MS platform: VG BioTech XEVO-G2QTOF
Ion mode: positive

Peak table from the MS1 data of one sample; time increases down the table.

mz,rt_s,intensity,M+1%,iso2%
171.146,440,1.9e2,-,-
128.952,440,1.4e2,-,-
147.932,440,1.6e2,-,-
90.505,440,3.1e2,-,-
186.984,440,1.4e2,-,-
499.218,440,1.2e2,-,-
293.210,440,1.0e2,-,-
691.368,440,1.3e2,-,-
500.230,440,1.2e2,-,-
142.121,441,2.5e2,-,-
113.017,441,1.4e2,-,-
90.511,441,1.2e2,-,-
251.202,441,1.7e2,-,-
171.994,441,1.1e2,-,-
130.966,441,1.7e2,-,-
149.132,441,1.1e2,-,-
153.126,442,2.4e2,-,-
102.033,442,1.8e2,-,-
182.961,442,1.3e2,-,-
169.973,442,1.9e2,-,-
171.144,442,1.8e2,-,-
195.994,442,1.2e2,-,-
128.947,443,1.3e2,-,-
132.529,443,1.1e2,-,-
113.014,443,1.3e2,-,-
151.038,443,1.0e2,-,-
163.042,443,2.4e2,-,-
158.965,444,2.7e2,-,-
111.524,444,1.6e2,-,-
213.186,444,1.4e2,-,-
186.982,444,2.0e2,-,-
224.164,444,1.8e2,-,-
197.153,444,1.4e2,-,-
293.206,444,1.4e2,-,-
199.163,444,1.1e2,-,-
188.956,444,1.7e2,-,-
91.502,444,1.4e2,-,-
130.046,444,1.0e2,-,-
186.956,445,1.6e2,-,-
111.519,445,1.8e2,-,-
153.127,445,1.9e2,-,-
163.034,445,1.4e2,-,-
211.171,445,1.2e2,-,-
253.214,445,1.5e2,-,-
158.004,446,1.4e2,-,-
102.035,446,1.2e2,-,-
199.169,446,1.2e2,-,-
223.097,447,1.7e2,-,-
154.988,447,1.6e2,-,-
171.148,447,1.4e2,-,-
130.969,447,1.2e2,-,-
178.991,447,1.0e2,-,-
163.038,447,3.3e2,-,-
90.510,447,1.6e2,-,-
188.959,447,1.4e2,-,-
261.052,447,2.3e2,-,-
225.187,447,1.3e2,-,-
113.016,449,1.9e2,-,-
186.953,450,1.9e2,-,-
182.960,450,1.6e2,-,-
131.534,450,1.4e2,-,-
269.207,450,1.3e2,-,-
519.249,451,1.2e2,-,-
506.212,451,1.1e2,-,-
538.257,451,1.0e2,-,-
295.234,451,1.0e2,-,-
171.139,451,1.7e2,-,-
89.506,452,1.1e2,-,-
140.991,452,1.0e2,-,-
519.237,452,1.8e2,-,-
111.521,452,3.1e2,-,-
130.965,452,1.7e2,-,-
128.951,452,1.5e2,-,-
186.978,452,1.4e2,-,-
251.202,452,1.1e2,-,-
224.166,453,1.0e2,-,-
91.503,453,2.4e2,-,-
94.045,453,1.2e2,-,-
95.088,453,1.3e2,-,-
156.995,453,1.2e2,-,-
185.155,453,2.0e2,-,-
130.007,453,1.4e2,-,-
295.222,453,1.2e2,-,-
186.983,453,1.3e2,-,-
149.930,454,1.4e2,-,-
149.935,454,1.4e2,-,-
153.127,454,1.5e2,-,-
190.956,454,1.3e2,-,-
171.144,454,1.5e2,-,-
128.951,455,1.7e2,-,-
186.959,455,1.1e2,-,-
141.982,455,1.2e2,-,-
139.987,455,2.8e2,-,-
147.930,455,1.4e2,-,-
279.234,455,1.3e2,-,-
195.990,456,1.4e2,-,-
251.202,456,1.4e2,-,-
156.988,456,1.2e2,-,-
190.959,456,1.4e2,-,-
131.537,456,1.2e2,-,-
